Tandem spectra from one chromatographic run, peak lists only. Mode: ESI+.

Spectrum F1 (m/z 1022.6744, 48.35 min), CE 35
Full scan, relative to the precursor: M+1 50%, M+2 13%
peak_mz | intensity
--- | ---
347.397 | 49
667.490 | 100
786.491 | 48
831.037 | 99
877.563 | 37
879.554 | 78
890.132 | 43
949.586 | 65
966.474 | 57
978.777 | 90

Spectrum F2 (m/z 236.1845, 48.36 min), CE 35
peak_mz | intensity
--- | ---
86.093 | 100
87.107 | 60

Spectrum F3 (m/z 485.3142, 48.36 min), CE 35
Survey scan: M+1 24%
peak_mz | intensity
--- | ---
197.033 | 60
211.008 | 7
285.148 | 37
299.116 | 15
309.135 | 5
313.109 | 19
369.016 | 10
378.875 | 11
383.248 | 19
397.132 | 100

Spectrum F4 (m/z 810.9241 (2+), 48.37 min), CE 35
peak_mz | intensity
--- | ---
666.020 | 29
679.996 | 91
722.357 | 15
723.121 | 12
736.323 | 100
736.934 | 84
787.794 | 16
788.560 | 17
1164.518 | 32
1165.500 | 16

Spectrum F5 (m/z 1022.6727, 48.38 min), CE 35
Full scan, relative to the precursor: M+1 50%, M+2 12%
peak_mz | intensity
--- | ---
487.301 | 17
635.608 | 13
677.757 | 100
822.498 | 46
890.132 | 31
917.327 | 13
934.143 | 11
936.833 | 35
978.529 | 12
1004.479 | 18

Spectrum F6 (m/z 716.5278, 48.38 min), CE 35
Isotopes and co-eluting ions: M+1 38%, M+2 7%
peak_mz | intensity
--- | ---
575.425 | 100

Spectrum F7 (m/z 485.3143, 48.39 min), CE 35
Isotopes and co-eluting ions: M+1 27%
peak_mz | intensity
--- | ---
197.001 | 59
215.189 | 4
285.191 | 45
299.205 | 14
309.190 | 4
313.119 | 19
369.222 | 12
378.958 | 10
383.134 | 18
397.230 | 100

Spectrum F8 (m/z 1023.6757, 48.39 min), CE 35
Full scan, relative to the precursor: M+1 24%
peak_mz | intensity
--- | ---
352.173 | 67
435.112 | 35
641.136 | 26
729.106 | 66
741.745 | 100
745.085 | 67
861.519 | 96
977.540 | 44

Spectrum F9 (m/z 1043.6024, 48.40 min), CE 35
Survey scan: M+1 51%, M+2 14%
peak_mz | intensity
--- | ---
404.245 | 15
496.321 | 22
497.373 | 41
587.500 | 21
607.531 | 100
624.073 | 25
830.861 | 31
833.494 | 48
944.053 | 38
1028.149 | 15

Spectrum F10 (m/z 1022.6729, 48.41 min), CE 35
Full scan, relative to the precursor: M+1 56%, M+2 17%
peak_mz | intensity
--- | ---
648.129 | 29
732.617 | 14
788.301 | 53
789.838 | 44
809.896 | 23
813.379 | 25
836.306 | 32
884.550 | 36
889.993 | 100
990.858 | 45

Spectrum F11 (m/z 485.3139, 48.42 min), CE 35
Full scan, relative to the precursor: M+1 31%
peak_mz | intensity
--- | ---
197.011 | 74
211.164 | 5
215.120 | 6
285.196 | 57
299.105 | 8
313.144 | 25
369.276 | 13
379.030 | 6
383.233 | 18
397.133 | 100

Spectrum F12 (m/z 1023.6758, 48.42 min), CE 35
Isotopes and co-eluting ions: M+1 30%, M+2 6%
peak_mz | intensity
--- | ---
545.643 | 52
763.195 | 19
795.121 | 13
860.984 | 19
911.710 | 100
977.212 | 24
991.466 | 13
1005.628 | 51
1006.390 | 39

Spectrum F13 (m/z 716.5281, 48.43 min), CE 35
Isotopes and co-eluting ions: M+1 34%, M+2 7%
peak_mz | intensity
--- | ---
575.393 | 100

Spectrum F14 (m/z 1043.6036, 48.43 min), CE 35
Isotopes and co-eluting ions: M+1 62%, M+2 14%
peak_mz | intensity
--- | ---
323.683 | 23
468.969 | 26
485.358 | 73
496.384 | 100
497.125 | 20
585.407 | 36
607.255 | 89
631.845 | 46
737.660 | 60
1000.038 | 51

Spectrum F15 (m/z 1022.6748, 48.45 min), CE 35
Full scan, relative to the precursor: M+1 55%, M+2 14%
peak_mz | intensity
--- | ---
300.056 | 24
506.656 | 37
646.389 | 50
678.355 | 71
890.126 | 100
964.655 | 57
994.264 | 87

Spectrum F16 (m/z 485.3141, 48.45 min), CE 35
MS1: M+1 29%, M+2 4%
peak_mz | intensity
--- | ---
197.015 | 68
215.164 | 5
285.098 | 45
299.132 | 11
309.090 | 5
313.205 | 23
369.246 | 7
378.884 | 8
383.183 | 19
397.137 | 100

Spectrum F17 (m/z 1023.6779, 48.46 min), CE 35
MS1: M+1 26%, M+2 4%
peak_mz | intensity
--- | ---
496.453 | 40
506.741 | 42
666.909 | 93
716.431 | 35
771.545 | 78
795.896 | 61
813.384 | 100
821.140 | 42
891.092 | 86
979.393 | 44

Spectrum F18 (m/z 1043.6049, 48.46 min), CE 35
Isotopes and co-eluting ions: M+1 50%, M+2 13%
peak_mz | intensity
--- | ---
406.864 | 38
419.456 | 90
603.285 | 24
629.179 | 38
816.766 | 100
818.296 | 82
833.252 | 29
834.918 | 47
1015.430 | 31
1028.126 | 30

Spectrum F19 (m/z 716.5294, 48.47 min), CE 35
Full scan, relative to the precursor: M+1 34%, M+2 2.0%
peak_mz | intensity
--- | ---
575.392 | 100

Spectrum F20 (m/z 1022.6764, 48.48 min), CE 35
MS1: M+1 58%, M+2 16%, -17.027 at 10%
peak_mz | intensity
--- | ---
419.250 | 9
496.744 | 4
582.142 | 25
635.564 | 8
778.049 | 33
851.420 | 37
881.594 | 20
889.744 | 14
891.346 | 9
908.604 | 100

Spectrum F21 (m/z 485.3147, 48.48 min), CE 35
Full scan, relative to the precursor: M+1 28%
peak_mz | intensity
--- | ---
197.133 | 56
210.999 | 5
285.065 | 45
299.226 | 8
309.138 | 6
313.183 | 23
369.210 | 11
378.846 | 6
383.174 | 27
397.233 | 100

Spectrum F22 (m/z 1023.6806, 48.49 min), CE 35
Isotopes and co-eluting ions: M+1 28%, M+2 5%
peak_mz | intensity
--- | ---
285.161 | 27
459.280 | 57
497.431 | 83
744.925 | 40
749.167 | 20
757.555 | 79
799.330 | 36
988.166 | 100
991.210 | 22
1005.289 | 41

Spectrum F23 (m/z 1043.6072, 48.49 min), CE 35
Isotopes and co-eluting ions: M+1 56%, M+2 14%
peak_mz | intensity
--- | ---
420.399 | 46
575.268 | 26
607.458 | 35
632.367 | 56
791.950 | 41
833.331 | 100
834.227 | 96
839.439 | 28
842.144 | 66
884.077 | 30

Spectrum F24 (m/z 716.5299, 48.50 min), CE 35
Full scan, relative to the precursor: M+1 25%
peak_mz | intensity
--- | ---
575.416 | 100

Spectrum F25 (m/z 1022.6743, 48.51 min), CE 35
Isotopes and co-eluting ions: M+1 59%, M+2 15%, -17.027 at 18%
peak_mz | intensity
--- | ---
496.419 | 37
593.489 | 100
606.346 | 43
692.331 | 71
736.561 | 60
741.728 | 36
779.202 | 26
850.307 | 33
909.472 | 64
1004.639 | 72

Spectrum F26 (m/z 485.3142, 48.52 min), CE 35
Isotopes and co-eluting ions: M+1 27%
peak_mz | intensity
--- | ---
197.055 | 59
210.943 | 6
215.041 | 7
285.176 | 39
299.164 | 15
313.129 | 39
369.156 | 14
378.834 | 8
383.172 | 24
397.203 | 100

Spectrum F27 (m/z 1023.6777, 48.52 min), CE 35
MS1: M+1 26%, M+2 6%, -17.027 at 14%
peak_mz | intensity
--- | ---
451.160 | 51
538.344 | 66
659.658 | 100
667.782 | 76
705.603 | 42
741.626 | 36
761.537 | 95
963.256 | 60

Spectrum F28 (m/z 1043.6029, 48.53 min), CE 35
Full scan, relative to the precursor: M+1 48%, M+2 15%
peak_mz | intensity
--- | ---
385.317 | 22
419.442 | 7
496.139 | 19
496.907 | 100
589.546 | 10
598.536 | 32
602.628 | 40
736.379 | 24
748.300 | 13

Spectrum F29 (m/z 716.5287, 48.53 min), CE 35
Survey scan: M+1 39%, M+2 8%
peak_mz | intensity
--- | ---
575.468 | 100

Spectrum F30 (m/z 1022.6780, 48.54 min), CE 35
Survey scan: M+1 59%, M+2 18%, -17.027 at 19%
peak_mz | intensity
--- | ---
496.678 | 59
506.426 | 38
640.145 | 64
805.586 | 39
812.781 | 41
827.746 | 40
863.622 | 29
891.041 | 76
994.734 | 34
1000.762 | 100

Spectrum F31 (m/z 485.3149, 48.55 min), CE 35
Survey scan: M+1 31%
peak_mz | intensity
--- | ---
197.004 | 61
210.960 | 10
285.142 | 38
299.095 | 19
309.036 | 7
313.190 | 46
369.194 | 18
378.792 | 8
383.091 | 40
397.112 | 100

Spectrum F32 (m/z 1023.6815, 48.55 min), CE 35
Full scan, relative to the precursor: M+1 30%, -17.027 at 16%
peak_mz | intensity
--- | ---
812.254 | 90
829.472 | 100
891.259 | 72
912.646 | 32
987.598 | 25

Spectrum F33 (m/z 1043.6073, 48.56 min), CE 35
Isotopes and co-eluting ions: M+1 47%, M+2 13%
peak_mz | intensity
--- | ---
419.419 | 45
497.570 | 100
591.138 | 22
607.637 | 75
822.527 | 29
834.439 | 92
930.766 | 64
968.644 | 41
980.288 | 26
1025.330 | 63

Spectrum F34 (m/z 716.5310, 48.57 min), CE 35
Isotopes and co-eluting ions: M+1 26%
peak_mz | intensity
--- | ---
575.452 | 100

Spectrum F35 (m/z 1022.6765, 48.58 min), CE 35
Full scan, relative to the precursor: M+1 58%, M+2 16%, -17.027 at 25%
peak_mz | intensity
--- | ---
692.489 | 30
799.575 | 15
889.989 | 100
891.030 | 82
936.065 | 12

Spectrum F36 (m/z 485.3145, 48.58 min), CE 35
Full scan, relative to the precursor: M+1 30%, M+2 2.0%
peak_mz | intensity
--- | ---
196.982 | 55
210.991 | 12
281.117 | 8
285.098 | 26
299.134 | 29
313.180 | 58
369.135 | 23
383.194 | 56
397.189 | 100
467.358 | 10

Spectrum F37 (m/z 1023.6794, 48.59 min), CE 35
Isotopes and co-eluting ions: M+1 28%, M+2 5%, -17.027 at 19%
peak_mz | intensity
--- | ---
594.591 | 28
741.536 | 84
857.463 | 33
872.002 | 46
911.624 | 59
917.806 | 33
965.481 | 100
979.999 | 57
1005.881 | 41
1006.638 | 37

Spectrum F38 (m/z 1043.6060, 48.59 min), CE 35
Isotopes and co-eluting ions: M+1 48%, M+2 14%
peak_mz | intensity
--- | ---
420.178 | 27
485.051 | 100
496.712 | 27
598.058 | 36
607.480 | 70
687.062 | 21
759.503 | 22
826.168 | 44
955.387 | 24
1015.418 | 23

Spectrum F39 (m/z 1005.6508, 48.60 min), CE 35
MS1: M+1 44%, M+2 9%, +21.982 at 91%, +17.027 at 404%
peak_mz | intensity
--- | ---
499.475 | 40
609.612 | 47
697.282 | 41
723.785 | 52
727.829 | 32
778.584 | 46
924.739 | 35
969.595 | 100
987.246 | 76
988.532 | 66

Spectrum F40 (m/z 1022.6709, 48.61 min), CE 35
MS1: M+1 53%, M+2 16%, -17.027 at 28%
peak_mz | intensity
--- | ---
655.258 | 48
790.333 | 83
809.107 | 28
813.313 | 100
860.576 | 29
938.908 | 94
964.678 | 27

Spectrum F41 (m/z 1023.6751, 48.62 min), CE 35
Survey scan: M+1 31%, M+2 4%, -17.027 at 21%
peak_mz | intensity
--- | ---
496.630 | 18
794.650 | 100
953.448 | 12
1005.550 | 44

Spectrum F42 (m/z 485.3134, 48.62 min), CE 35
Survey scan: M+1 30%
peak_mz | intensity
--- | ---
196.991 | 49
210.976 | 21
280.984 | 10
285.147 | 27
299.073 | 32
313.051 | 69
369.222 | 44
383.151 | 74
397.133 | 100
467.280 | 22

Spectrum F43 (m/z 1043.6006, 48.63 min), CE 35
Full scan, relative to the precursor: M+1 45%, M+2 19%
peak_mz | intensity
--- | ---
419.679 | 19
485.419 | 79
523.486 | 25
590.328 | 15
607.474 | 62
632.199 | 21
832.451 | 9
834.352 | 100
985.329 | 21
1025.038 | 67

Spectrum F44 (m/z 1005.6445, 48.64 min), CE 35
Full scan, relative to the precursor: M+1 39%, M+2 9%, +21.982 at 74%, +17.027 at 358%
peak_mz | intensity
--- | ---
545.135 | 44
735.773 | 49
779.187 | 34
818.528 | 42
843.626 | 69
893.336 | 47
934.378 | 42
965.892 | 39
982.959 | 34
987.167 | 100

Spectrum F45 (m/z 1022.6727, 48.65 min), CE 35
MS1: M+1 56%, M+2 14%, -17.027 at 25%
peak_mz | intensity
--- | ---
520.222 | 31
687.196 | 11
701.141 | 13
710.504 | 52
778.220 | 29
808.947 | 23
858.539 | 42
868.502 | 100
951.397 | 33
989.910 | 19

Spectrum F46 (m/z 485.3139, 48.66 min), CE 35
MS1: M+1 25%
peak_mz | intensity
--- | ---
197.065 | 58
211.098 | 28
281.069 | 10
285.155 | 18
299.105 | 33
313.205 | 100
369.150 | 54
383.158 | 89
397.294 | 82
467.421 | 50

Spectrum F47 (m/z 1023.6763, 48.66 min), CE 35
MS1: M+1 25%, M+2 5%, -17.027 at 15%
peak_mz | intensity
--- | ---
507.713 | 13
696.763 | 100
757.386 | 34
763.396 | 11
797.565 | 18
806.570 | 22
815.634 | 46
884.914 | 60
891.988 | 99
950.651 | 14

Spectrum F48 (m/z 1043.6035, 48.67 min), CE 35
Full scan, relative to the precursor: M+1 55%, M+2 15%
peak_mz | intensity
--- | ---
419.355 | 21
485.460 | 47
496.394 | 64
497.282 | 73
598.273 | 26
608.101 | 16
778.255 | 26
833.479 | 100
985.031 | 48
1025.273 | 24

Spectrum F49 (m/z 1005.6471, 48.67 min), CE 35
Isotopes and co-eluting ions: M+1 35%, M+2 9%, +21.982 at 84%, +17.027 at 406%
peak_mz | intensity
--- | ---
309.852 | 22
396.015 | 91
630.346 | 23
697.295 | 33
724.319 | 28
727.122 | 70
735.893 | 29
830.354 | 92
843.623 | 38
876.340 | 100

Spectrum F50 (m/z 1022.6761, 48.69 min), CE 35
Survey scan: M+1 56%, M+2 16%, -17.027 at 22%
peak_mz | intensity
--- | ---
448.283 | 84
642.306 | 87
692.751 | 77
809.029 | 44
890.046 | 93
890.801 | 63
906.822 | 78
960.677 | 31
964.725 | 30
995.631 | 100

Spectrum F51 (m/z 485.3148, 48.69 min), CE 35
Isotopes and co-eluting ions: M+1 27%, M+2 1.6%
peak_mz | intensity
--- | ---
197.059 | 30
210.915 | 16
215.148 | 8
285.144 | 19
299.153 | 30
313.172 | 81
369.210 | 20
383.175 | 100
397.246 | 55
467.333 | 47

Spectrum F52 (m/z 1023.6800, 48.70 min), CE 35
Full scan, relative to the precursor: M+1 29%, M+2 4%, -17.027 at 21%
peak_mz | intensity
--- | ---
567.671 | 20
598.429 | 10
699.380 | 20
757.169 | 16
784.083 | 16
797.365 | 24
859.328 | 97
950.681 | 44
966.102 | 100
1008.122 | 41

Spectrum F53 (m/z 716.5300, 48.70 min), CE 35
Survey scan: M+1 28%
peak_mz | intensity
--- | ---
575.466 | 100

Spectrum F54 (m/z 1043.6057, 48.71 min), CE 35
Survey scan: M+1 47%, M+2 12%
peak_mz | intensity
--- | ---
372.246 | 39
388.195 | 48
496.440 | 68
653.458 | 45
671.557 | 80
672.523 | 90
765.433 | 60
834.577 | 100
1015.145 | 32
1015.797 | 51

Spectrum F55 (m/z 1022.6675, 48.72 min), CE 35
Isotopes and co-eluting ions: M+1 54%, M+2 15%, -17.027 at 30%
peak_mz | intensity
--- | ---
393.195 | 46
647.090 | 72
723.568 | 76
843.746 | 54
881.446 | 36
889.904 | 81
933.884 | 100
952.091 | 32
1006.111 | 52

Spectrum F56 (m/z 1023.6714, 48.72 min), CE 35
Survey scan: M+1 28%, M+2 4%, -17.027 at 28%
peak_mz | intensity
--- | ---
340.131 | 23
726.056 | 66
765.403 | 21
854.878 | 18
890.891 | 17
933.655 | 30
979.643 | 43
985.127 | 56
1000.421 | 100
1004.990 | 19

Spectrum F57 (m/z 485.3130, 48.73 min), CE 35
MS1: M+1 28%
peak_mz | intensity
--- | ---
197.059 | 34
211.072 | 28
281.108 | 13
285.170 | 29
299.229 | 9
313.211 | 88
369.302 | 17
383.210 | 100
397.243 | 67
467.404 | 68

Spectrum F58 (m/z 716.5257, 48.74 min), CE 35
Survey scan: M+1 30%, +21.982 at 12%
peak_mz | intensity
--- | ---
575.415 | 100

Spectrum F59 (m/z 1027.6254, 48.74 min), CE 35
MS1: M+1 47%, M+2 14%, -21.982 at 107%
peak_mz | intensity
--- | ---
403.694 | 7
496.659 | 6
525.383 | 100
564.453 | 12
770.710 | 8
864.789 | 11
879.845 | 7
958.624 | 7
969.918 | 9
1008.266 | 7

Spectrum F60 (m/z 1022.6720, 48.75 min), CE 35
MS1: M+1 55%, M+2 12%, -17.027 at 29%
peak_mz | intensity
--- | ---
412.455 | 42
523.771 | 30
675.419 | 48
703.129 | 100
726.372 | 49
759.086 | 76
782.488 | 26
976.468 | 56
1002.630 | 48
1006.641 | 46

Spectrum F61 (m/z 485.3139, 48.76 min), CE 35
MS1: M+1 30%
peak_mz | intensity
--- | ---
197.047 | 59
211.013 | 24
215.058 | 8
280.961 | 5
285.154 | 47
313.173 | 58
378.698 | 6
383.147 | 82
397.116 | 100
467.376 | 85

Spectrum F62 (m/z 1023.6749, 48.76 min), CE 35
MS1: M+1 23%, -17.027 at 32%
peak_mz | intensity
--- | ---
469.153 | 41
579.531 | 82
601.155 | 22
638.285 | 21
651.485 | 17
745.278 | 79
854.748 | 90
858.761 | 18
917.422 | 42
1000.604 | 100

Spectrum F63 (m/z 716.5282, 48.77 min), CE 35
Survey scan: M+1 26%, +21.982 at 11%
peak_mz | intensity
--- | ---
575.438 | 100

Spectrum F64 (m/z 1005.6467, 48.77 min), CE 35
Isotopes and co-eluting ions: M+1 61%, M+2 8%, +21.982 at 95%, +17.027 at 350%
peak_mz | intensity
--- | ---
421.279 | 28
458.813 | 34
558.315 | 27
703.019 | 32
727.444 | 40
879.775 | 30
910.503 | 34
959.693 | 24
970.225 | 32
987.319 | 100

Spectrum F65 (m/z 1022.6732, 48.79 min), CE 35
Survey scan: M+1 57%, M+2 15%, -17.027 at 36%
peak_mz | intensity
--- | ---
421.010 | 80
496.271 | 46
506.568 | 35
696.702 | 100
778.948 | 74
796.328 | 93
821.440 | 61
963.685 | 37
964.719 | 54
1004.696 | 53

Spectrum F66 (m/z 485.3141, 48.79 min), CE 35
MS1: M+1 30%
peak_mz | intensity
--- | ---
183.183 | 10
197.040 | 63
210.998 | 10
285.063 | 56
309.110 | 6
313.091 | 22
378.871 | 9
383.244 | 27
397.198 | 100
467.395 | 39

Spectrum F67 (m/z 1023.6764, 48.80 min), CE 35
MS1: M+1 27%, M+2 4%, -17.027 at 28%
peak_mz | intensity
--- | ---
367.416 | 48
491.135 | 45
604.507 | 62
678.179 | 66
740.623 | 48
741.584 | 61
756.403 | 51
977.629 | 37
979.335 | 33
1007.504 | 100

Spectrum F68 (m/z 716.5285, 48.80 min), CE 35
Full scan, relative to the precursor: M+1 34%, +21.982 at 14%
peak_mz | intensity
--- | ---
575.389 | 100

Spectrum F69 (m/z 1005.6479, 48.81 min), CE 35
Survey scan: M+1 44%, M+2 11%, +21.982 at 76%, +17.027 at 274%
peak_mz | intensity
--- | ---
383.118 | 31
392.104 | 45
472.329 | 37
595.537 | 56
609.497 | 100
711.195 | 41
727.359 | 36
825.399 | 34
907.298 | 40
973.684 | 37

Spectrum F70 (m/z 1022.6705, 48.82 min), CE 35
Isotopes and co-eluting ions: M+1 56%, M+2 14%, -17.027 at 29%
peak_mz | intensity
--- | ---
497.236 | 55
639.695 | 88
719.752 | 100
786.419 | 31
837.201 | 21
856.220 | 24
891.006 | 66
893.146 | 21
994.476 | 16

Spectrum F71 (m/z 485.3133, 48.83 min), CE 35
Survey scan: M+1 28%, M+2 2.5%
peak_mz | intensity
--- | ---
183.113 | 8
196.997 | 62
215.221 | 7
285.148 | 49
308.893 | 6
313.196 | 10
379.007 | 9
383.155 | 10
397.094 | 100
467.359 | 16

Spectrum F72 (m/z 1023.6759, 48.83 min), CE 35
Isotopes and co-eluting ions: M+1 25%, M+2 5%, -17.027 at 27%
peak_mz | intensity
--- | ---
347.272 | 60
349.311 | 55
681.444 | 55
726.389 | 72
743.423 | 74
757.775 | 76
763.107 | 57
896.240 | 70
954.066 | 100
1005.688 | 73

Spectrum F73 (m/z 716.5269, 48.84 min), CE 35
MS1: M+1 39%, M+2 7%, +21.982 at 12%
peak_mz | intensity
--- | ---
575.381 | 100

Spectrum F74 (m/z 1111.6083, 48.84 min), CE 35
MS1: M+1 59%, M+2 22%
peak_mz | intensity
--- | ---
496.359 | 10
497.528 | 8
674.940 | 6
853.506 | 5
934.703 | 3
982.583 | 9
1053.173 | 42
1053.778 | 100
1083.211 | 5
1093.501 | 40

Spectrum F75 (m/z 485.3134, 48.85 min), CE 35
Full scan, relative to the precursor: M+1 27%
peak_mz | intensity
--- | ---
183.211 | 8
197.056 | 63
215.069 | 6
285.101 | 54
309.124 | 6
313.203 | 7
379.086 | 9
383.330 | 5
397.249 | 100
467.373 | 10

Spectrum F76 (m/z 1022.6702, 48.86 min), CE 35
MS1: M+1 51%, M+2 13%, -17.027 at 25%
peak_mz | intensity
--- | ---
553.908 | 53
638.099 | 100
678.093 | 50
697.287 | 45
741.080 | 63
778.061 | 44
891.485 | 49
908.499 | 59
928.993 | 72
993.026 | 86

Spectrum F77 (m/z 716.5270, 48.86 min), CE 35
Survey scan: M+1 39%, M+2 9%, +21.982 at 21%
peak_mz | intensity
--- | ---
575.442 | 100

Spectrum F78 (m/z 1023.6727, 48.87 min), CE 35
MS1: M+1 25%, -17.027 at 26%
peak_mz | intensity
--- | ---
506.788 | 30
680.015 | 81
687.144 | 13
743.121 | 32
793.726 | 44
800.544 | 78
837.314 | 100
888.918 | 84
910.892 | 43
919.575 | 42

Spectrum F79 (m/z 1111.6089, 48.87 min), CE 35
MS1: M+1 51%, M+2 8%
peak_mz | intensity
--- | ---
419.313 | 5
496.270 | 11
497.346 | 17
868.472 | 5
883.054 | 4
1009.587 | 5
1053.076 | 38
1053.698 | 100
1093.609 | 63
1094.373 | 5

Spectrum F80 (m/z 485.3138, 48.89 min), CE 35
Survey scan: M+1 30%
peak_mz | intensity
--- | ---
183.143 | 7
197.072 | 58
215.128 | 4
266.723 | 3
285.106 | 50
309.138 | 6
379.078 | 9
383.267 | 2
397.155 | 100
467.383 | 7

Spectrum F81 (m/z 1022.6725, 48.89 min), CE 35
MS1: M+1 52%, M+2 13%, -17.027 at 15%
peak_mz | intensity
--- | ---
496.345 | 30
506.836 | 100
551.362 | 25
626.352 | 53
678.479 | 69
710.163 | 26
813.099 | 41
852.244 | 44
865.148 | 27
995.581 | 75

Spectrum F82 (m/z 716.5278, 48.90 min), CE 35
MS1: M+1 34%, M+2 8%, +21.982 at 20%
peak_mz | intensity
--- | ---
575.436 | 100

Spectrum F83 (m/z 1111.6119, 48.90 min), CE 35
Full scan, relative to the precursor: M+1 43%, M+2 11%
peak_mz | intensity
--- | ---
641.100 | 5
850.428 | 14
851.452 | 9
966.442 | 5
982.408 | 32
1052.969 | 47
1053.651 | 100
1065.583 | 6
1083.682 | 5
1093.614 | 47

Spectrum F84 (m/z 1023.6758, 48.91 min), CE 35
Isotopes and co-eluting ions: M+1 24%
peak_mz | intensity
--- | ---
425.206 | 67
521.442 | 38
654.176 | 26
668.578 | 45
782.568 | 66
820.622 | 32
865.683 | 43
961.592 | 23
977.718 | 100

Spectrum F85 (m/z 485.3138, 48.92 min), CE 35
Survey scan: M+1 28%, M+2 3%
peak_mz | intensity
--- | ---
183.009 | 9
196.959 | 67
215.141 | 5
266.861 | 4
285.091 | 58
309.069 | 8
313.109 | 2
378.958 | 14
397.132 | 100
467.490 | 5

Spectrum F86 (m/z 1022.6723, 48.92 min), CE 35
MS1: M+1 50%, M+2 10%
peak_mz | intensity
--- | ---
754.674 | 27
807.991 | 26
888.458 | 26
891.229 | 35
908.874 | 91
959.309 | 100

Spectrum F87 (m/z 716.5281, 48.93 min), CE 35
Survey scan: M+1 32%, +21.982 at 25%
peak_mz | intensity
--- | ---
575.464 | 100

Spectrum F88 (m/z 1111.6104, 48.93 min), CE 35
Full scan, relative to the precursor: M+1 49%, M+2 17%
peak_mz | intensity
--- | ---
496.353 | 26
608.205 | 6
827.183 | 6
880.584 | 7
1025.377 | 8
1049.888 | 9
1052.610 | 24
1053.522 | 100
1067.646 | 7
1093.609 | 80

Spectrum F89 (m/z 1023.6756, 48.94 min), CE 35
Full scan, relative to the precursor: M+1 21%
peak_mz | intensity
--- | ---
414.067 | 100
456.927 | 24
861.517 | 53

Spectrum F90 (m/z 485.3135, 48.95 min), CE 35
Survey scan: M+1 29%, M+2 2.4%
peak_mz | intensity
--- | ---
183.221 | 8
197.000 | 66
215.057 | 6
266.991 | 5
285.211 | 61
309.114 | 8
313.120 | 3
378.745 | 9
397.146 | 100
467.377 | 4

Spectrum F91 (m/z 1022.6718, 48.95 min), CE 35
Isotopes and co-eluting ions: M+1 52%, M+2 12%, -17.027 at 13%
peak_mz | intensity
--- | ---
635.609 | 98
647.406 | 71
665.424 | 18
754.973 | 30
770.883 | 24
889.821 | 100
964.660 | 29

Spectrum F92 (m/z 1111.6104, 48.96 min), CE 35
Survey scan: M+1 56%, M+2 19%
peak_mz | intensity
--- | ---
496.575 | 15
780.806 | 4
981.592 | 8
982.585 | 7
1052.728 | 22
1053.646 | 100
1054.515 | 8
1083.701 | 8
1092.639 | 5
1093.539 | 43

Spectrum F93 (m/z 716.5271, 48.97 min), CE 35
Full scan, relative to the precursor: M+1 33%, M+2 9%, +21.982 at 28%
peak_mz | intensity
--- | ---
575.435 | 100

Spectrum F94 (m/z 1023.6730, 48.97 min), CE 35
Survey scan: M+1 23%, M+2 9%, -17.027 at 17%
peak_mz | intensity
--- | ---
488.971 | 27
651.453 | 29
667.612 | 37
744.943 | 30
763.239 | 41
772.128 | 39
780.329 | 22
870.786 | 100
966.553 | 34
977.477 | 76

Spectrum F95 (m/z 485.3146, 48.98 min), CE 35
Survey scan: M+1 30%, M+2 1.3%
peak_mz | intensity
--- | ---
183.168 | 10
197.130 | 57
215.009 | 6
266.980 | 3
285.070 | 54
309.102 | 7
313.196 | 3
378.909 | 12
397.224 | 100
467.452 | 3

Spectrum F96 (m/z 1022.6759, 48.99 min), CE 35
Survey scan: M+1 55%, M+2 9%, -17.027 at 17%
peak_mz | intensity
--- | ---
506.475 | 62
578.338 | 25
741.404 | 100
742.567 | 39
778.105 | 44
872.491 | 39
889.887 | 89
949.715 | 85
964.550 | 57
994.849 | 54

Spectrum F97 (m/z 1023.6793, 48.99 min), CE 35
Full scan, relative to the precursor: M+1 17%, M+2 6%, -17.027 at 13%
peak_mz | intensity
--- | ---
560.462 | 23
651.654 | 100
654.442 | 46
741.150 | 32
779.237 | 24
935.703 | 77
947.754 | 40
964.623 | 51
977.651 | 71
1005.164 | 78

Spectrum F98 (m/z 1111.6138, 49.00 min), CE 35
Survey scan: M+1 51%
peak_mz | intensity
--- | ---
496.461 | 7
657.539 | 2
982.151 | 3
982.821 | 4
988.381 | 3
995.605 | 3
1053.569 | 100
1065.813 | 3
1083.787 | 3
1093.688 | 22

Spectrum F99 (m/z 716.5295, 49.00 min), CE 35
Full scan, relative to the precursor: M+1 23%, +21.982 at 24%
peak_mz | intensity
--- | ---
575.392 | 100

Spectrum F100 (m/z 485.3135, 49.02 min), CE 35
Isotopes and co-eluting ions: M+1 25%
peak_mz | intensity
--- | ---
183.103 | 7
196.950 | 59
215.042 | 5
285.134 | 52
309.056 | 7
313.218 | 6
369.110 | 4
378.891 | 10
383.036 | 4
397.128 | 100

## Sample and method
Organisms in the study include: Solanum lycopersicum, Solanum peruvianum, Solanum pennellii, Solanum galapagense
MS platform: LTQ-FT (Thermo Fisher Scientific)
Run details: organism: Solanum pennellii; tissue: fruit; cultivar: LA0716
Dataset: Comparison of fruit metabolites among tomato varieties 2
